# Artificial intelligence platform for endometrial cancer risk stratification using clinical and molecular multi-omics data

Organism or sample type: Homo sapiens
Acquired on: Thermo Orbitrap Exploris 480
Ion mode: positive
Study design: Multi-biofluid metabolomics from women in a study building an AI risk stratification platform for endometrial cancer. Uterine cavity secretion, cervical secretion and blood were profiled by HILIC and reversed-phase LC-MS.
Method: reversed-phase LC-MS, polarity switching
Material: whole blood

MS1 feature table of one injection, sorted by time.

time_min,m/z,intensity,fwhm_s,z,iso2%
10.86,561.397,8.1e5,5,-,-
10.86,776.573,7.3e5,5,1,-
10.86,468.389,6.8e5,5,-,-
10.86,605.424,6.6e5,3,-,-
10.87,600.468,1.5e6,3,1,-
10.87,732.548,1.4e6,5,-,-
10.87,644.494,1.4e6,6,1,-
10.87,688.520,1.2e6,5,1,-
10.87,512.416,1.2e6,5,-,-
10.87,556.442,1.2e6,6,-,-
10.87,820.599,6.5e5,3,-,-
10.87,517.371,6.4e5,7,-,-
10.87,649.450,6.4e5,3,-,-
10.88,228.984,1.2e6,7,-,-
10.88,534.295,7.4e5,5,-,-
10.89,140.105,6.0e6,12,1,-
10.89,102.091,4.1e6,3,-,-
10.89,154.120,4.0e6,11,-,-
10.89,305.157,5.3e5,28,-,-
10.90,164.930,1.1e6,7,-,-
10.90,128.954,9.2e5,7,-,-
10.91,268.999,4.1e6,20,1,-
10.91,315.068,9.4e5,3,-,-
10.91,337.049,6.6e5,3,-,-
10.92,186.995,3.7e6,18,-,-
10.92,392.981,4.7e5,7,-,-
10.93,371.000,9.4e5,7,-,-
10.93,103.087,9.0e5,19,-,-
10.93,331.045,8.1e5,6,-,-
10.93,138.089,7.5e5,15,-,-
10.95,119.126,3.7e6,9,-,-
10.95,102.091,3.1e6,10,-,-
10.95,353.027,5.8e5,7,-,-
10.97,329.007,1.2e6,13,1,16
10.97,288.992,6.8e5,5,-,-
10.98,184.082,3.4e6,33,1,17
10.98,247.004,3.2e6,17,1,16
10.98,165.051,2.2e6,23,-,-
10.99,124.024,2.5e6,7,1,-
10.99,282.014,9.4e5,22,-,-
10.99,319.055,5.3e5,11,-,-
10.99,486.997,4.9e5,11,-,-
10.99,202.093,4.7e5,11,-,-
11.00,181.029,3.6e6,11,1,-
11.00,200.060,3.3e6,11,1,-
11.00,198.989,3.1e6,21,1,-
11.00,158.049,2.9e6,12,1,-
11.00,322.990,1.7e6,39,1,-
11.00,304.970,1.2e6,13,-,-
11.00,404.993,1.1e6,14,1,17
11.00,176.023,1.1e6,36,-,-
11.00,112.979,1.0e6,11,-,-
11.00,330.969,7.0e5,11,-,-
11.00,360.958,6.5e5,15,-,-
11.00,341.001,6.4e5,37,1,-
11.00,300.024,6.2e5,31,-,-
11.00,317.022,5.8e5,10,-,-
11.00,496.957,5.7e5,11,-,-
11.00,301.045,5.7e5,15,-,-
11.00,508.991,5.5e5,15,-,-
11.01,338.968,6.0e6,31,1,-
11.01,420.971,3.3e6,15,-,-
11.01,97.991,2.1e6,7,-,-
11.01,297.991,1.7e6,12,1,-
11.01,502.974,1.2e6,12,-,-
11.01,117.022,9.3e5,35,-,-
11.01,298.953,7.3e5,13,-,-
11.01,219.091,5.9e5,9,-,-
11.01,175.064,5.3e5,9,-,-
11.01,177.080,4.8e5,16,-,-
11.03,88.023,9.8e5,5,-,-
11.03,190.012,8.1e5,9,-,-
11.03,143.995,7.1e5,33,-,-
11.03,356.978,6.6e5,18,-,-
11.03,280.955,5.7e5,13,-,-
11.05,426.988,9.2e5,15,1,-
11.05,199.001,8.2e5,19,-,-
11.05,159.016,6.0e5,27,-,-
11.06,90.526,3.5e6,35,-,-
11.06,70.013,2.8e6,8,-,-
11.07,99.531,7.2e5,33,-,-
11.09,79.018,5.2e6,9,-,-
11.11,102.091,2.0e6,19,-,-
11.12,74.060,2.0e6,3,-,-
11.15,81.521,9.7e5,34,-,-
11.16,88.023,1.4e6,9,-,-
11.16,71.029,1.4e6,14,-,-
11.18,124.024,2.1e6,9,-,-
11.19,79.018,6.6e6,6,-,-
11.19,99.512,8.0e5,15,-,-
11.22,70.013,4.5e6,3,-,-
11.22,88.023,1.7e6,3,-,-
11.22,155.013,1.0e6,33,-,-
11.25,113.986,1.3e6,16,-,-
11.26,88.023,1.8e6,4,-,-
11.26,83.536,5.2e5,32,-,-
11.31,82.537,3.0e6,41,-,-
11.32,97.991,2.2e6,10,-,-
11.32,88.023,2.1e6,3,-,-
11.38,97.991,2.2e6,6,-,-
11.39,70.013,5.5e6,13,-,-
11.40,113.986,1.6e6,32,-,-
11.45,88.023,2.0e6,7,-,-
11.48,70.013,5.5e6,5,-,-
11.49,124.024,2.8e6,48,-,-
11.49,88.023,2.1e6,10,-,-
11.50,102.128,5.0e6,5,-,-
11.55,97.991,2.0e6,17,-,-
11.65,70.013,5.0e6,9,-,-
11.70,104.992,3.4e6,9,-,-
11.86,88.023,1.5e6,5,-,-
11.90,97.991,1.6e6,7,-,-
